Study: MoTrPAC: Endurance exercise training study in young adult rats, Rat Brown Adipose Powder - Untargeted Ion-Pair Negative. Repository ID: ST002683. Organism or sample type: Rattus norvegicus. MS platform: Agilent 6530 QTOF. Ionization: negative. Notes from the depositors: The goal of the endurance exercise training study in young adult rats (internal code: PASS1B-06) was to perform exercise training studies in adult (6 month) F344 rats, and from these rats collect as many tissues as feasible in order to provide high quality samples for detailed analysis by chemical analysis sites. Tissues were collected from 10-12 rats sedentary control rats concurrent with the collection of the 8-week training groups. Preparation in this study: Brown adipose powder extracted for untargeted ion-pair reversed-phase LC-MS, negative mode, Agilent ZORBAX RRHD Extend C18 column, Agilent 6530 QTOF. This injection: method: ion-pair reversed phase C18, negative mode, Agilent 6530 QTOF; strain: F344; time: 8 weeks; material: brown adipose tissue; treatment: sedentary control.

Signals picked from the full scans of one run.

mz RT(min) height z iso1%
741.809 10.59 2.7e3 - -
634.929 10.61 8.7e3 1 19
486.876 10.61 6.2e3 - -
316.921 10.61 5.1e3 - -
889.861 10.61 4.2e3 1 26
974.840 10.61 3.3e3 - -
550.081 10.61 3.1e3 - -
465.106 10.61 3.0e3 - -
628.913 10.61 2.6e3 1 32
719.907 10.62 9.5e3 1 15
347.148 10.62 8.3e3 - -
804.884 10.62 6.7e3 1 14
697.924 10.62 3.9e3 1 20
395.881 10.62 3.3e3 - -
504.942 10.62 3.2e3 - -
1078.928 10.62 3.1e3 1 33
613.949 10.62 3.1e3 1 34
1056.948 10.62 3.0e3 - -
411.147 10.62 2.7e3 - -
549.952 10.64 2.9e3 - -
1100.911 10.64 2.2e3 1 44
798.868 10.64 2.1e3 - -
685.986 10.66 1.1e4 1 19
792.945 10.66 8.4e3 1 25
877.922 10.66 5.9e3 1 20
1129.987 10.66 5.4e3 1 40
1151.968 10.66 5.2e3 - -
1108.003 10.66 4.9e3 1 37
962.898 10.66 4.2e3 1 14
1173.949 10.66 3.6e3 1 35
1086.021 10.66 3.3e3 1 49
1195.931 10.66 3.1e3 - -
701.950 10.66 3.1e3 - -
1181.042 10.66 2.8e3 - -
786.929 10.66 2.6e3 - -
1047.878 10.66 2.3e3 - -
679.968 10.66 2.3e3 - -
782.133 10.67 4.2e3 1 43
708.123 10.67 3.8e3 - -
878.077 10.67 3.0e3 - -
963.055 10.67 2.3e3 - -
793.101 10.69 4.8e3 1 30
832.100 10.69 4.4e3 1 29
771.118 10.69 4.0e3 1 39
621.895 10.69 2.2e3 - -
976.087 10.72 9.4e3 1 40
1057.155 10.72 4.3e3 1 44
828.113 10.72 3.4e3 1 39
506.088 10.72 2.8e3 - -
1062.067 10.72 2.1e3 1 37
970.072 10.72 2.1e3 - -
1035.174 10.74 9.9e3 1 46
885.092 10.74 3.5e3 - -
904.106 10.74 2.2e3 1 41
1061.063 10.77 5.0e3 - -
1146.043 10.77 2.9e3 1 36
621.038 10.77 2.7e3 1 25
482.961 10.82 5.3e3 1 18
638.031 10.82 2.4e3 1 36
782.135 10.84 5.0e3 - -
417.120 10.86 3.1e3 - -
974.839 10.86 2.1e3 - -
798.868 10.87 2.4e3 - -
225.926 10.87 2.4e3 - -
766.067 10.89 3.2e3 - -
643.881 10.89 2.5e3 - -
889.863 10.89 2.4e3 - -
728.153 10.91 1.0e4 1 31
621.898 10.91 5.6e3 - -
1122.893 10.91 3.2e3 - -
217.003 10.92 3.4e3 - -
1087.880 10.92 3.3e3 1 53
1090.887 10.92 3.3e3 1 36
563.904 10.92 2.9e3 - -
1116.879 10.92 2.3e3 1 41
1078.930 10.94 8.9e3 1 31
624.905 10.94 5.7e3 - -
1094.896 10.94 3.9e3 1 38
623.925 10.94 2.6e3 - -
603.957 10.96 9.8e3 1 25
558.901 10.96 8.8e3 1 20
1072.913 10.96 7.3e3 1 30
1068.905 10.96 5.7e3 1 30
625.938 10.96 3.4e3 - -
626.902 10.96 2.4e3 - -
1045.957 10.96 2.2e3 1 21
628.913 10.97 5.6e3 1 15
885.114 10.97 5.5e3 1 70
561.908 10.97 5.3e3 1 20
521.007 10.97 4.6e3 - -
549.952 10.97 4.5e3 - -
590.947 10.97 4.3e3 1 28
713.891 10.97 2.9e3 - -
652.048 10.99 7.7e3 1 22
621.909 10.99 6.0e3 - -
1079.930 10.99 2.8e3 1 40
1100.912 11.01 4.6e3 1 27
739.203 11.01 3.8e3 1 34
613.950 11.02 3.2e3 - -
824.181 11.02 2.4e3 1 42
